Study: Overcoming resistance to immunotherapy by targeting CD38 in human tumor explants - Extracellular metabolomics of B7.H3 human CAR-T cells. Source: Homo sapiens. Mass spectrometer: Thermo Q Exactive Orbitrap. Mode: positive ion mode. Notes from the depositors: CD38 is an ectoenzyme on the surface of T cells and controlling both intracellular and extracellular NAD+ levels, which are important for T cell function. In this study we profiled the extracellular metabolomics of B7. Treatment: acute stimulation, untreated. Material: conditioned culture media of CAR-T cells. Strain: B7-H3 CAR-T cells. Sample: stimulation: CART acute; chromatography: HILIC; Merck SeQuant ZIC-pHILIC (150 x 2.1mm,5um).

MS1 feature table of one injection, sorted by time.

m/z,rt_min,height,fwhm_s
154.098,4.43,6.5e5,10
267.077,4.43,6.1e5,43
347.104,4.43,4.9e5,13
186.160,4.43,4.5e5,38
353.081,4.43,4.0e5,12
352.940,4.43,4.0e5,20
252.090,4.43,2.8e5,18
353.290,4.43,2.8e5,15
221.115,4.43,2.6e5,10
264.124,4.43,2.6e5,10
202.108,4.45,2.2e6,15
727.208,4.45,2.1e6,17
467.196,4.45,1.3e6,9
152.057,4.45,1.1e6,15
550.197,4.45,1.1e6,9
246.114,4.45,8.1e5,17
370.154,4.45,7.0e5,32
166.050,4.45,6.4e5,9
198.077,4.45,6.2e5,8
173.092,4.45,4.7e5,16
267.109,4.45,4.3e5,9
159.092,4.45,4.1e5,46
178.053,4.45,4.0e5,25
168.077,4.45,3.7e5,32
103.087,4.45,3.7e5,12
189.069,4.45,3.7e5,35
174.113,4.45,3.5e5,29
211.119,4.45,3.1e5,29
130.065,4.45,3.0e5,17
261.145,4.45,2.8e5,13
100.112,4.45,2.8e5,20
275.139,4.47,7.7e5,18
220.107,4.47,4.8e5,16
221.092,4.47,4.4e5,27
139.042,4.47,3.6e5,8
206.056,4.47,3.5e5,17
148.039,4.47,3.3e5,6
345.067,4.47,2.8e5,18
359.174,4.49,4.3e5,8
126.103,4.49,4.0e5,9
217.082,4.49,3.2e5,14
198.013,4.49,2.7e5,10
112.087,4.51,3.2e6,13
137.082,4.51,1.5e6,12
403.183,4.51,1.4e6,9
140.082,4.51,1.4e6,16
114.059,4.51,1.3e6,15
101.071,4.51,8.1e5,12
136.087,4.51,7.8e5,7
97.076,4.51,7.4e5,14
155.093,4.51,7.4e5,26
127.087,4.51,6.6e5,10
181.109,4.51,6.2e5,10
193.109,4.51,5.6e5,10
167.093,4.51,5.2e5,10
169.109,4.51,4.7e5,13
352.198,4.51,4.7e5,16
139.098,4.51,4.4e5,13
377.105,4.51,3.8e5,25
371.168,4.51,3.1e5,9
151.087,4.51,2.8e5,10
494.213,4.51,2.7e5,8
157.097,4.52,1.5e6,10
86.071,4.52,1.5e6,6
168.150,4.52,3.1e5,16
199.085,4.54,1.6e6,32
114.051,4.54,7.1e5,13
149.082,4.54,6.0e5,14
231.149,4.54,5.7e5,29
312.150,4.54,5.2e5,14
279.131,4.54,4.6e5,15
96.056,4.54,4.6e5,13
142.098,4.54,3.4e5,6
404.186,4.56,3.5e5,8
129.066,4.56,3.5e5,25
312.126,4.56,3.1e5,24
208.100,4.56,2.9e5,14
117.066,4.56,2.8e5,13
198.097,4.58,9.0e5,18
114.098,4.60,2.4e6,12
114.033,4.60,2.2e6,9
114.058,4.60,1.3e6,12
333.177,4.60,1.2e6,17
114.077,4.60,1.0e6,8
423.189,4.60,6.1e5,24
488.158,4.60,5.7e5,16
326.146,4.60,3.7e5,15
150.055,4.60,2.7e5,7
114.099,4.62,2.8e6,16
86.071,4.62,2.3e6,12
114.038,4.62,1.2e6,16
128.034,4.62,4.3e5,18
228.122,4.64,1.6e6,12
215.139,4.66,1.2e6,17
222.080,4.66,5.8e5,18
441.198,4.68,3.6e5,16
339.141,4.70,1.8e6,11
114.055,4.70,1.1e6,15
118.082,4.70,4.0e5,16
402.114,4.70,3.2e5,14
278.087,4.72,1.7e6,17
469.194,4.72,8.9e5,11
114.078,4.72,8.5e5,15
350.121,4.72,5.7e5,30
322.176,4.72,5.4e5,11
237.087,4.72,5.4e5,18
241.155,4.74,2.5e6,24
198.078,4.74,7.9e5,10
230.158,4.74,7.4e5,21
114.082,4.74,5.6e5,18
468.183,4.74,5.4e5,7
289.055,4.75,2.0e6,23
226.082,4.75,1.7e6,18
170.093,4.75,8.8e5,21
201.087,4.75,5.0e5,17
438.181,4.75,4.1e5,5
392.287,4.75,3.5e5,59
120.076,4.77,2.5e6,9
597.205,4.77,1.6e6,18
73.076,4.77,1.5e6,15
110.071,4.77,1.1e6,17
120.074,4.77,9.3e5,16
163.098,4.77,7.4e5,7
174.113,4.77,5.7e5,10
221.092,4.77,3.7e5,8
193.109,4.77,2.8e5,11
86.060,4.79,3.2e6,9
246.099,4.79,1.8e6,21
166.075,4.79,1.7e6,17
298.114,4.79,1.3e6,18
454.135,4.79,8.1e5,13
407.214,4.79,3.2e5,7
114.037,4.81,2.0e6,8
353.146,4.81,9.2e5,22
162.039,4.81,6.6e5,20
377.105,4.81,6.2e5,9
91.054,4.83,2.1e6,9
166.073,4.83,2.1e6,8
166.030,4.83,1.9e6,10
311.123,4.83,1.7e6,26
186.088,4.83,1.7e6,16
212.103,4.83,9.7e5,24
353.087,4.83,9.2e5,22
121.065,4.83,8.7e5,17
161.046,4.83,8.2e5,26
120.091,4.83,7.4e5,13
88.076,4.83,7.2e5,46
293.113,4.83,5.9e5,26
352.941,4.83,5.8e5,14
104.062,4.83,4.7e5,7
330.144,4.83,3.5e5,22
353.094,4.85,2.2e6,52
120.066,4.85,1.9e6,14
174.058,4.85,1.7e6,26
120.117,4.85,1.4e6,9
155.034,4.85,1.2e6,11
120.088,4.85,1.1e6,18
102.047,4.85,8.0e5,14
247.091,4.85,7.5e5,20
551.200,4.85,6.7e5,14
489.171,4.85,5.8e5,9
598.208,4.85,4.4e5,22
210.050,4.87,1.4e6,20
120.095,4.87,8.5e5,18
124.085,4.87,6.7e5,17
79.054,4.87,6.2e5,13
560.206,4.87,4.5e5,17
705.226,4.89,2.4e6,21
518.196,4.89,1.5e6,18
77.039,4.89,1.4e6,18
148.076,4.89,1.1e6,16
404.218,4.89,1.0e6,22
217.064,4.89,6.3e5,28
312.125,4.89,4.7e5,13
253.131,4.89,4.4e5,26
420.202,4.89,4.4e5,20
93.070,4.89,3.9e5,14
749.188,4.89,3.6e5,26
207.113,4.91,3.1e6,18
727.208,4.91,2.9e6,21
250.092,4.91,2.6e6,30
550.198,4.91,2.5e6,17
119.073,4.91,1.0e6,16
152.108,4.91,7.6e5,10
290.087,4.91,6.1e5,53
347.104,4.91,5.2e5,25
128.107,4.91,4.5e5,20
199.117,4.91,3.8e5,11
91.736,4.91,3.4e5,22
100.076,4.91,3.3e5,31
91.054,4.93,2.0e6,14
325.154,4.93,1.9e6,29
325.122,4.93,1.6e6,31
128.053,4.93,1.5e6,25
263.121,4.93,1.0e6,25
166.100,4.93,9.6e5,15
166.063,4.93,8.7e5,18
177.103,4.93,7.9e5,21
198.078,4.93,7.5e5,16
347.137,4.93,7.5e5,16
